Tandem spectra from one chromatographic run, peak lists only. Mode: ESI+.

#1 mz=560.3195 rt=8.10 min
560.320: 22; 539.129: 2; 501.244: 28; 359.068: 2
165.095: 2; 104.108: 100; 89.061: 2; 88.021: 2
86.098: 25; 71.074: 2; 60.082: 2

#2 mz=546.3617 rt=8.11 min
546.361: 39; 487.286: 37; 413.311: 1; 341.310: 5
184.076: 10; 146.984: 10; 125.002: 4; 104.109: 100
97.103: 1; 95.087: 2; 93.071: 1; 89.061: 1
86.098: 27; 85.102: 2; 81.071: 2; 71.087: 4
71.074: 4; 67.055: 1; 60.082: 6; 57.071: 6

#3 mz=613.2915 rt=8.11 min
516.306: 19; 498.296: 44; 480.285: 55; 462.273: 100
337.257: 34; 319.247: 21; 241.200: 5; 227.183: 7
227.147: 15; 225.167: 5; 213.167: 10; 211.151: 6
209.136: 20; 208.067: 15; 199.152: 12; 185.135: 9
185.099: 5; 183.120: 8; 171.119: 7; 159.120: 14
157.104: 10; 147.119: 4; 145.103: 12; 143.088: 7
133.103: 9; 131.088: 5; 126.024: 65; 121.103: 4
119.087: 9; 107.087: 9; 105.072: 6; 95.087: 7
93.071: 6; 81.071: 10; 79.056: 5; 55.055: 6

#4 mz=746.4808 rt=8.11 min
643.416: 17; 608.346: 2; 543.325: 6; 524.123: 2
483.266: 3; 477.339: 14; 436.039: 2; 377.247: 12
356.158: 2; 353.212: 2; 342.278: 2; 335.202: 8
317.190: 9; 309.221: 2; 291.211: 16; 253.122: 2
211.074: 26; 193.064: 100; 180.871: 2; 178.064: 3
175.053: 55; 167.084: 22; 149.073: 26; 147.058: 16
132.046: 3; 125.134: 3; 124.078: 4; 123.093: 3
121.078: 13; 112.024: 2; 106.067: 9; 83.087: 17
79.056: 2; 69.071: 32; 57.071: 3; 55.055: 10

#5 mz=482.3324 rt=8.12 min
464.320: 4; 421.274: 7; 341.310: 100; 310.314: 12
216.066: 2; 198.056: 1; 184.076: 16; 155.013: 5
149.099: 2; 142.029: 2; 125.002: 16; 124.018: 2
123.119: 3; 111.118: 2; 109.103: 3; 105.112: 1
104.109: 100; 98.986: 9; 97.103: 4; 95.087: 9
89.061: 3; 86.098: 33; 85.102: 11; 83.087: 5
81.071: 7; 79.055: 1; 75.045: 1; 71.087: 19
71.074: 4; 69.071: 4; 67.055: 4; 62.061: 29
60.082: 13; 57.071: 30; 57.035: 5; 55.055: 4

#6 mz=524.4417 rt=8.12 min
506.368: 8; 341.310: 2; 258.114: 1; 184.076: 100
125.002: 29; 104.109: 98; 98.986: 3; 95.087: 1
86.098: 51; 85.102: 1; 71.087: 2; 71.074: 6
60.082: 16; 58.066: 1; 57.071: 4

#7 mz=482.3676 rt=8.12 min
482.369: 36; 465.391: 2; 464.321: 4; 421.277: 6
341.310: 91; 310.315: 12; 283.180: 2; 216.066: 2
198.056: 2; 184.076: 19; 166.097: 1; 155.013: 5
149.098: 1; 133.088: 1; 125.002: 18; 123.119: 2
109.103: 2; 104.109: 100; 98.986: 8; 97.102: 4
95.087: 7; 89.061: 2; 86.098: 27; 85.102: 11
83.087: 3; 81.071: 5; 75.045: 1; 71.087: 17
71.074: 4; 69.071: 4; 67.055: 3; 62.061: 22
60.082: 11; 57.071: 27; 57.035: 5; 55.055: 3

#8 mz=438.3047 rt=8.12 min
438.306: 76; 421.356: 9; 420.294: 46; 356.200: 13
338.190: 9; 337.185: 8; 284.299: 41; 266.288: 100
239.153: 6; 231.947: 6; 155.013: 11; 145.006: 5
133.088: 7; 98.986: 9; 97.103: 8; 95.087: 7
89.061: 14; 85.102: 6; 84.082: 24; 83.087: 8
71.087: 12; 70.066: 5; 69.071: 11; 67.055: 5
57.071: 14; 56.051: 5; 55.055: 12

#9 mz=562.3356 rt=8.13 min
562.335: 25; 503.261: 29; 104.109: 100; 86.098: 22
71.074: 3; 60.082: 4

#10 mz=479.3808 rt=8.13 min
461.367: 6; 443.357: 19; 425.348: 7; 387.294: 20
219.141: 2; 205.125: 11; 203.110: 3; 191.109: 4
177.094: 9; 175.114: 3; 166.097: 5; 165.093: 100
163.114: 4; 151.079: 2; 149.098: 12; 139.077: 3
137.135: 2; 137.098: 6; 135.118: 2; 123.119: 5
121.103: 3; 121.066: 2; 119.087: 5; 111.118: 2
109.103: 11; 107.087: 4; 97.103: 4; 95.087: 15
93.071: 3; 91.055: 2; 83.087: 5; 81.071: 24
69.071: 13; 67.055: 7; 57.071: 4; 55.055: 6

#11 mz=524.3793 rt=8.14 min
524.378: 44; 506.368: 8; 443.358: 1; 341.310: 2
184.076: 100; 165.093: 1; 125.002: 28; 104.109: 95
98.986: 3; 95.087: 1; 86.098: 50; 85.103: 1
81.071: 1; 71.087: 2; 71.074: 5; 60.082: 15
57.071: 4

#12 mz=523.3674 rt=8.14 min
523.367: 32; 505.356: 4; 504.355: 3; 340.298: 1
185.080: 12; 184.076: 100; 126.005: 1; 125.002: 28
105.112: 13; 104.109: 99; 98.986: 4; 95.087: 1
87.101: 6; 86.098: 49; 83.087: 1; 81.071: 1
71.074: 6; 69.071: 3; 61.085: 1; 60.082: 15
58.066: 2; 57.071: 1; 55.055: 2

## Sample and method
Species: Mus musculus
MS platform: Q Exactive
Study: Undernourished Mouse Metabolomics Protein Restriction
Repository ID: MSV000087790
